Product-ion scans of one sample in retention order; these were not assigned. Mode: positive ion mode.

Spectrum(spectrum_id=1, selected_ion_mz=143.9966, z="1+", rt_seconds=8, peaks=[
    (78.9971, 2),
    (83.9299, 2),
    (84.9374, 2),
    (84.9596, 100),
    (97.0076, 10),
    (102.0127, 2),
    (102.9480, 2),
    (102.9701, 18),
    (120.0233, 24),
    (120.9808, 5),
    (121.0270, 2),
    (121.9657, 6),
    (122.0190, 40),
    (125.9631, 2)
])

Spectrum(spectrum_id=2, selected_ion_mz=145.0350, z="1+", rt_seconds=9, peaks=[
    (62.9293, 2),
    (78.9973, 2),
    (84.9597, 23),
    (97.0075, 10),
    (100.9326, 1),
    (104.0084, 4),
    (121.9657, 11),
    (122.0190, 100),
    (125.1115, 2),
    (126.9550, 2)
])

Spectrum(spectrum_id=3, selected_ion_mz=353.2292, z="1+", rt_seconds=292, peaks=[
    (94.4950, 3),
    (96.8223, 3),
    (112.3919, 3),
    (120.5858, 3),
    (295.7660, 3),
    (353.2282, 100)
])

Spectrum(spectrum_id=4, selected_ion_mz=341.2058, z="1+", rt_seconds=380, peaks=[
    (62.9821, 16),
    (323.1945, 17),
    (334.9227, 5),
    (341.2057, 100)
])

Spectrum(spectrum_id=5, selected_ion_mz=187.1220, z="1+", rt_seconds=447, peaks=[
    (88.0214, 25),
    (122.9638, 13),
    (145.9804, 4),
    (187.1223, 100)
])

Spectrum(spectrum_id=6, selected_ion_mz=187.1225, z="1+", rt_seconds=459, peaks=[
    (88.0219, 14),
    (110.9857, 2),
    (122.9643, 8),
    (187.1226, 100)
])

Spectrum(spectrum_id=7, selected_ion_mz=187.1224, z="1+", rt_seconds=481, peaks=[
    (71.1039, 2),
    (88.0213, 13),
    (122.9644, 10),
    (187.1225, 100)
])

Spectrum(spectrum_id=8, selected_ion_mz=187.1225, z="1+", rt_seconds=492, peaks=[
    (50.0039, 2),
    (78.0002, 2),
    (88.0213, 12),
    (122.9642, 12),
    (187.1224, 100)
])

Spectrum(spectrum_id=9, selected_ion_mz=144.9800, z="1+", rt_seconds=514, peaks=[
    (62.9294, 22),
    (103.9555, 12),
    (120.9646, 2),
    (121.9660, 100),
    (144.9817, 4)
])

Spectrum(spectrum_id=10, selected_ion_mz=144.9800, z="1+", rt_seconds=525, peaks=[
    (62.9294, 18),
    (103.9554, 13),
    (120.9647, 2),
    (121.9660, 100),
    (144.9821, 3)
])

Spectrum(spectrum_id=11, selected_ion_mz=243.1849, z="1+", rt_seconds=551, peaks=[
    (94.0937, 5),
    (191.9935, 5),
    (243.1850, 100)
])

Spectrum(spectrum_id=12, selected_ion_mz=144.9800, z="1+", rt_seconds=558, peaks=[
    (62.9294, 20),
    (103.9554, 14),
    (120.9649, 2),
    (121.9660, 100),
    (144.9820, 5)
])

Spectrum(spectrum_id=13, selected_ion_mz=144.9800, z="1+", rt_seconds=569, peaks=[
    (62.9293, 22),
    (103.9553, 15),
    (120.9648, 2),
    (121.9659, 100),
    (144.9818, 4)
])

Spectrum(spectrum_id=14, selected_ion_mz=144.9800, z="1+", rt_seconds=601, peaks=[
    (62.9294, 18),
    (103.9554, 12),
    (120.9646, 1),
    (121.9660, 100),
    (144.9821, 4)
])

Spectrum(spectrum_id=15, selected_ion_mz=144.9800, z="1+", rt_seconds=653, peaks=[
    (62.9294, 22),
    (103.9556, 14),
    (121.9659, 100),
    (134.8910, 1),
    (144.9821, 2)
])

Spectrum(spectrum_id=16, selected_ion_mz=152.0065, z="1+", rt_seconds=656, peaks=[
    (88.0042, 100),
    (96.8969, 13),
    (97.0096, 29),
    (115.9638, 14)
])

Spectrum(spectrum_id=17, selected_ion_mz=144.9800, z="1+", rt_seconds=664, peaks=[
    (62.9293, 16),
    (103.9554, 11),
    (120.9647, 2),
    (121.9659, 100),
    (144.9820, 4)
])

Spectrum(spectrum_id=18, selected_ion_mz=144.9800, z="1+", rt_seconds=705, peaks=[
    (62.9294, 20),
    (103.9554, 14),
    (121.9659, 100),
    (122.9693, 1),
    (144.9820, 4)
])

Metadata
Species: Rattus
Mass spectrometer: Q Exactive
Preparation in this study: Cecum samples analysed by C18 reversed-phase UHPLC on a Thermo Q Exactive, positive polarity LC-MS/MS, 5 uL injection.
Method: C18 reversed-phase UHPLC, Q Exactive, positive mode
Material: cecum
Project: SEED - Rat Cecum
Accession: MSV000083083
